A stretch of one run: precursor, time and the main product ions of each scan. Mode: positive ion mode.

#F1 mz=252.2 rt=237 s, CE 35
        mass    INTENSITY
       207.1          100
       208.2           11
       175.2            2

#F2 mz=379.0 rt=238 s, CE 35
        mass    INTENSITY
       309.9          100
       311.9           29
       310.9           14

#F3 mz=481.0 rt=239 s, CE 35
        mass    INTENSITY
       439.9          100
       441.0           17
       438.0           15
       438.9           14
       457.6           14
       456.8            6
       455.4            4

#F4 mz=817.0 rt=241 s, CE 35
        mass    INTENSITY
       440.0          100
       441.9           51
       437.9           48
       345.9           20
       441.0           17
       533.9           16
       343.9           12
       439.1           11
       457.0           10
       457.6           10
       619.1            8
       532.0            7
       455.4            6
       443.0            5

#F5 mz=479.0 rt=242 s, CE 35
        mass    INTENSITY
       438.0          100
       439.0           16
       455.5           14
       454.7            3

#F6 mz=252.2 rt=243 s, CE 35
        mass    INTENSITY
       207.1          100
       208.1            9
       175.1            3
       235.0            2

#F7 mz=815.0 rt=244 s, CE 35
        mass    INTENSITY
       437.9          100
       440.0           99
       346.0           17
       442.1           16
       344.0           15
       532.0           14
       534.0           14
       439.0           13
       441.0           13
       455.4           10
       457.5            9
       242.1            7
       619.1            7
       617.0            6

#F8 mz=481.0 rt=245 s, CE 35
        mass    INTENSITY
       439.9          100
       441.0           18
       457.5           15
       437.9           14
       438.9           12
       456.6            4

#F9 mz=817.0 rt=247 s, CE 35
        mass    INTENSITY
       439.9          100
       438.0           44
       441.9           42
       440.9           18
       533.9           14
       346.2           11
       457.7           11
       439.0            9
       344.0            9
       242.1            7
       348.1            6
       536.0            6
       531.9            5
       455.8            5

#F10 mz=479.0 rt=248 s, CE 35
        mass    INTENSITY
       438.0          100
       439.0           18
       455.7           14
       454.9            4

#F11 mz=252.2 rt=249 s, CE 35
        mass    INTENSITY
       207.1          100
       208.2            9
       175.1            3

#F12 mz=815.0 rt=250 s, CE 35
        mass    INTENSITY
       439.9          100
       437.9           93
       442.0           21
       346.1           19
       438.9           17
       344.1           15
       440.9           13
       534.0           13
       457.5           13
       532.0           11
       242.0           11
       455.6           10
       619.2            6
       533.2            5

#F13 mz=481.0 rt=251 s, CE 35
        mass    INTENSITY
       440.0          100
       457.4           21
       437.9           18
       441.0           18
       439.0           13
       455.6            3
       456.3            2

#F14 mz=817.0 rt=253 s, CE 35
        mass    INTENSITY
       440.0          100
       437.9           46
       441.9           38
       441.0           18
       346.1           16
       534.0           13
       457.6           10
       343.9            9
       242.2            8
       438.9            8
       532.0            7
       619.1            6
       457.0            6
       536.0            6

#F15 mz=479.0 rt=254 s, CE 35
        mass    INTENSITY
       438.0          100
       439.0           18
       455.6           16
       454.7            2

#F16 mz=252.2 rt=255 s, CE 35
        mass    INTENSITY
       207.1          100
       208.1           12
       175.1            3

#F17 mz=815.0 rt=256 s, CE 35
        mass    INTENSITY
       438.0          100
       440.0           88
       439.2           20
       344.0           17
       346.2           16
       531.8           15
       533.9           13
       442.0           13
       242.1           12
       457.5           10
       441.2            9
       455.8            8
       619.2            8
       617.1            6

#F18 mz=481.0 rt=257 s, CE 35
        mass    INTENSITY
       440.0          100
       441.1           17
       457.5           17
       438.9           13
       437.9           10
       456.5            3
       455.6            3
       458.6            3

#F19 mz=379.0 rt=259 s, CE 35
        mass    INTENSITY
       310.0          100
       312.0           29
       311.0           13

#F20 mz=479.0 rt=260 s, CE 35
        mass    INTENSITY
       437.9          100
       438.9           16
       455.6           15
       454.9            2

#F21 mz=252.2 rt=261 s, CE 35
        mass    INTENSITY
       207.1          100
       208.2            9
       175.1            3

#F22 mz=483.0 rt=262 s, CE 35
        mass    INTENSITY
       441.9          100
       439.9           86
       441.0           33
       443.0           17
       457.5           16
       459.6           15
       458.9            9
       460.6            3

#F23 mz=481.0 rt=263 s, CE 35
        mass    INTENSITY
       440.0          100
       438.0           19
       457.6           17
       441.1           15
       439.0           12
       456.7            5
       455.7            2
       458.7            2

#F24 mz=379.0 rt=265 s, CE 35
        mass    INTENSITY
       309.9          100
       312.0           28
       310.9           12
       130.2            3

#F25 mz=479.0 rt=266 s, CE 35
        mass    INTENSITY
       438.0          100
       439.0           17
       455.5           14
       454.8            4
       456.6            2

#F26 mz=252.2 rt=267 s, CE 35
        mass    INTENSITY
       207.1          100
       208.1            8
       175.0            3

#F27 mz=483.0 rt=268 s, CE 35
        mass    INTENSITY
       440.0          100
       442.0           84
       441.0           28
       443.0           14
       457.5           14
       459.5           12
       458.6            4
       456.7            2

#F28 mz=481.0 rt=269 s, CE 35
        mass    INTENSITY
       439.9          100
       438.0           23
       439.1           20
       457.7           19
       441.0           18
       456.6            5
       455.6            3

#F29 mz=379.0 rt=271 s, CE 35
        mass    INTENSITY
       310.0          100
       312.0           29
       310.9           13
       130.3            3

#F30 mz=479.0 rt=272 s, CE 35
        mass    INTENSITY
       437.9          100
       438.9           18
       455.5           15
       456.6            2

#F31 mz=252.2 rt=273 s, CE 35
        mass    INTENSITY
       207.1          100
       208.2           10
       175.1            3
       174.0            3

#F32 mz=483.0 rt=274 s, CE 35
        mass    INTENSITY
       440.0          100
       442.0          100
       441.0           37
       443.0           18
       459.7           14
       457.2           11
       458.1            8
       458.9            5

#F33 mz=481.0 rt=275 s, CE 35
        mass    INTENSITY
       440.0          100
       441.0           14
       457.6           14
       438.0           12
       439.0           11
       456.7            4
       455.5            3
       458.7            3

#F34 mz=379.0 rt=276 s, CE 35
        mass    INTENSITY
       309.9          100
       311.9           30
       310.9           15

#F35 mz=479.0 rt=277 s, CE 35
        mass    INTENSITY
       438.0          100
       439.0           17
       455.5           16
       454.8            3
       456.7            3

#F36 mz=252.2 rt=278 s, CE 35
        mass    INTENSITY
       207.0          100
       208.2            9
       175.1            2

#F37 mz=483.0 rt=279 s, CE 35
        mass    INTENSITY
       439.9          100
       441.9           91
       440.9           30
       442.9           15
       459.6           12
       457.6           12
       458.7            7
       456.8            3

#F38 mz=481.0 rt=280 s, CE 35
        mass    INTENSITY
       439.9          100
       438.0           24
       440.9           17
       457.5           14
       438.9           13
       455.6            5
       456.8            4
       458.6            2

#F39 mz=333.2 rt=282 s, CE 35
        mass    INTENSITY
       287.2          100
       288.2           15
       304.8           11
       229.1            4
       312.4            3
       291.9            3
       291.0            2

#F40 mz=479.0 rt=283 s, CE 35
        mass    INTENSITY
       438.0          100
       439.0           15
       455.6           13
       454.8            3
       456.5            2

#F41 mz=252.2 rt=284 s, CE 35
        mass    INTENSITY
       207.0          100
       208.2            8
       231.3            2

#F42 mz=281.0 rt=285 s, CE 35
        mass    INTENSITY
       239.9          100
       239.2           12
       257.6            6
       240.9            3

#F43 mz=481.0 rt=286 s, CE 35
        mass    INTENSITY
       440.0          100
       438.0           18
       439.2           18
       441.1           16
       457.6           15
       456.7            4
       455.4            3
       458.6            3

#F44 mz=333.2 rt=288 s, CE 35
        mass    INTENSITY
       287.2          100
       288.2           15
       304.6           13
       312.8           10
       229.2            3
       321.4            3
       292.0            2

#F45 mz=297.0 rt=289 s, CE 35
        mass    INTENSITY
       255.7          100
       250.1           33
       249.3           10
       251.1            9
       273.7            4
       272.8            3

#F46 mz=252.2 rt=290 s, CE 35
        mass    INTENSITY
       207.1          100
       208.2            9

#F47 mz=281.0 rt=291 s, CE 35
        mass    INTENSITY
       239.8          100
       257.7            5
       241.0            2

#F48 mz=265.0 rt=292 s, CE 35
        mass    INTENSITY
       223.9          100
       241.7           17
       224.9           12
       242.8            3

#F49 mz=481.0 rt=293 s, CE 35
        mass    INTENSITY
       440.0          100
       438.0           19
       441.0           19
       439.2           17
       457.6           16
       456.7            5
       455.4            3
       458.7            2

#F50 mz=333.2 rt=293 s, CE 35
        mass    INTENSITY
       287.1          100
       288.1           15
       304.8           11
       312.7           10
       321.4            6
       229.2            3
       304.1            2

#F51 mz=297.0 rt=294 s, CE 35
        mass    INTENSITY
       255.6          100
       250.1           19
       249.3            6
       251.1            5
       273.2            5

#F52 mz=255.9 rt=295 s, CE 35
        mass    INTENSITY
       214.9          100
       232.6            4
       215.8            4

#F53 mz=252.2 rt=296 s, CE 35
        mass    INTENSITY
       207.1          100
       208.1            8
       205.1            2
       232.9            2

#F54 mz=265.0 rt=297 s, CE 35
        mass    INTENSITY
       223.9          100
       224.9           16
       241.8           14
       242.8            3

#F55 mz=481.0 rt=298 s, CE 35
        mass    INTENSITY
       440.0          100
       441.0           18
       457.5           16
       438.0           15
       439.0           14
       456.5            3
       455.6            3
       458.7            2

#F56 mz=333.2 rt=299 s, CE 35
        mass    INTENSITY
       287.2          100
       312.7           20
       288.2           13
       304.7           10
       321.3            7
       229.2            4

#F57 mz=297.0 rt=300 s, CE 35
        mass    INTENSITY
       255.6          100
       250.1           13
       251.0            4
       249.2            3
       273.6            3
       256.7            2
       272.7            2

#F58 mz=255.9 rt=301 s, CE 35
        mass    INTENSITY
       214.9          100
       215.8            4
       232.6            3

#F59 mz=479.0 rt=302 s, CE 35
        mass    INTENSITY
       437.9          100
       455.5           17
       438.9           15
       458.8            3
       348.8            3

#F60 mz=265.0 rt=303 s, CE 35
        mass    INTENSITY
       223.9          100
       224.9           18
       241.7           16
       242.7            4

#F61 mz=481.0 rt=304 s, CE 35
        mass    INTENSITY
       440.0          100
       438.0           25
       441.0           16
       457.5           16
       439.0           12
       350.9            4
       456.5            3
       455.6            3
       458.6            2

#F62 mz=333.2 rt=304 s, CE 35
        mass    INTENSITY
       287.1          100
       312.7           16
       288.1           13
       304.8            9
       321.3            5
       291.8            5
       229.2            3
       290.8            3
       260.9            2

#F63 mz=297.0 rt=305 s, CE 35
        mass    INTENSITY
       255.7          100
       255.0           24
       250.1           10
       273.0            6
       251.0            4
       249.3            4
       275.4            4
       256.8            3
       273.9            2
       274.8            2

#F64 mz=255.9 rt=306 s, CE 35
        mass    INTENSITY
       215.0          100
       234.7           26
       232.5            4
       223.9            3
       243.6            2
       216.0            2

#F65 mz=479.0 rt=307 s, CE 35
        mass    INTENSITY
       437.9          100
       438.9           15
       455.6           14
       351.0            7
       456.9            3
       454.6            3

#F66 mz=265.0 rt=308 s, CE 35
        mass    INTENSITY
       223.9          100
       224.9           20
       241.7           18
       242.8            7
       243.7            4
       251.5            2

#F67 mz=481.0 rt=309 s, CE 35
        mass    INTENSITY
       440.0          100
       441.0           16
       457.5           15
       438.1           14
       439.1           13
       350.9            4
       455.5            3
       456.6            3
       458.8            2

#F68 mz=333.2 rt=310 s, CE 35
        mass    INTENSITY
       287.2          100
       288.2           16
       304.7           13
       291.9           11
       313.0            7
       260.9            6
       229.1            4
       321.5            4
       291.0            3
       292.8            2
       312.0            2
       311.3            2

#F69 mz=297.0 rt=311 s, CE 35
        mass    INTENSITY
       255.8          100
       255.1           36
       250.1           11
       275.0            6
       272.8            6
       251.2            4
       273.7            4
       276.0            4
       249.3            3
       224.0            2
       283.9            2

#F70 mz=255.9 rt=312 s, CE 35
        mass    INTENSITY
       215.0          100
       234.6           17
       232.6            4
       215.9            3
       235.5            3
       223.9            2

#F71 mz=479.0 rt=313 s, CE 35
        mass    INTENSITY
       438.0          100
       438.9           18
       455.7           10
       350.9            8
       455.0            6
       456.7            2

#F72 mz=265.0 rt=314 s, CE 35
        mass    INTENSITY
       223.9          100
       224.9           17
       241.8           14
       242.8            5

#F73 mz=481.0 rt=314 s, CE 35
        mass    INTENSITY
       439.9          100
       438.0           20
       441.0           17
       439.0           12
       457.6           10
       350.9            6
       456.9            5
       455.5            4
       458.5            3

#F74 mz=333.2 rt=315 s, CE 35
        mass    INTENSITY
       287.2          100
       312.6           19
       288.2           11
       304.8            8
       321.3            8
       291.8            4
       229.2            3
       260.9            3

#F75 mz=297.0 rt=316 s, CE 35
        mass    INTENSITY
       255.6          100
       250.1            6
       273.5            4
       251.0            2

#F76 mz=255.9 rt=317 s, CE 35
        mass    INTENSITY
       215.0          100
       216.0            4
       232.7            4
       234.9            3

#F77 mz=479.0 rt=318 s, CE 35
        mass    INTENSITY
       438.0          100
       439.0           14
       455.6           14
       351.0            7
       454.9            4
       456.6            3
       458.8            3
       349.0            2

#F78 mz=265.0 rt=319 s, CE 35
        mass    INTENSITY
       223.9          100
       224.9           18
       241.7           15
       242.9            4

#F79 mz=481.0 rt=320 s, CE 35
        mass    INTENSITY
       440.0          100
       438.0           23
       457.6           15
       441.0           14
       439.0           12
       456.6            6
       455.5            3
       350.9            3

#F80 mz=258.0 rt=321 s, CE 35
        mass    INTENSITY
       239.8          100
       215.9            6
       216.9            6
       214.9            4

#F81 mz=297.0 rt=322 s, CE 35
        mass    INTENSITY
       255.6          100
       250.1            4
       273.6            4
       272.8            2

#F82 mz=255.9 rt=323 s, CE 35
        mass    INTENSITY
       215.0          100
       232.6            4
       216.0            4

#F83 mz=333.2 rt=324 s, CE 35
        mass    INTENSITY
       287.2          100
       312.7           27
       288.2           16
       304.6           12
       321.4           12
       229.3            3
       311.3            2
       305.8            2
       313.4            2

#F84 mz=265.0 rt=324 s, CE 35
        mass    INTENSITY
       223.9          100
       224.9           15
       241.8           14
       242.9            3

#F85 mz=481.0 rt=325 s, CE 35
        mass    INTENSITY
       440.0          100
       437.9           24
       457.4           21
       441.1           16
       439.0           13
       455.7            4
       458.6            3

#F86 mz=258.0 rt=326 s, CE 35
        mass    INTENSITY
       239.8          100
       216.0            6
       216.9            5
       214.9            4
       213.2            2

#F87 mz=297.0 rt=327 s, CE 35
        mass    INTENSITY
       255.7          100
       255.1           29
       239.1            6
       250.0            4
       273.6            4
       272.7            3
       257.0            3

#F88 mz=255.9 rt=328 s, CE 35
        mass    INTENSITY
       214.9          100
       213.8            7
       216.0            7
       232.9            5
       232.2            2
       223.9            2
       234.8            2

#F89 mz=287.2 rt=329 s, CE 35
        mass    INTENSITY
       245.8          100
       245.1           35
       239.8           32
       240.9           17
       266.5           16
       263.6            8
       247.1            6
       269.1            5
       185.3            5
       265.2            4
       267.9            4
       276.7            3
       271.6            3
       257.9            3

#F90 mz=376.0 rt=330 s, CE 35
        mass    INTENSITY
       308.0          100
       309.0           13
       334.9            4

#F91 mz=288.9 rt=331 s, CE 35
        mass    INTENSITY
       220.9          100
       247.8            8
       242.8            7
       247.1            7
       222.0            4
        91.0            3
       249.1            3
       252.8            2

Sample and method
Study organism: Lotus japonicus
Mass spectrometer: LTQ-FT (Thermo Fisher Scientific)
This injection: ecotype: MG-20; organism: Lotus japonicus; tissue: stem
Study: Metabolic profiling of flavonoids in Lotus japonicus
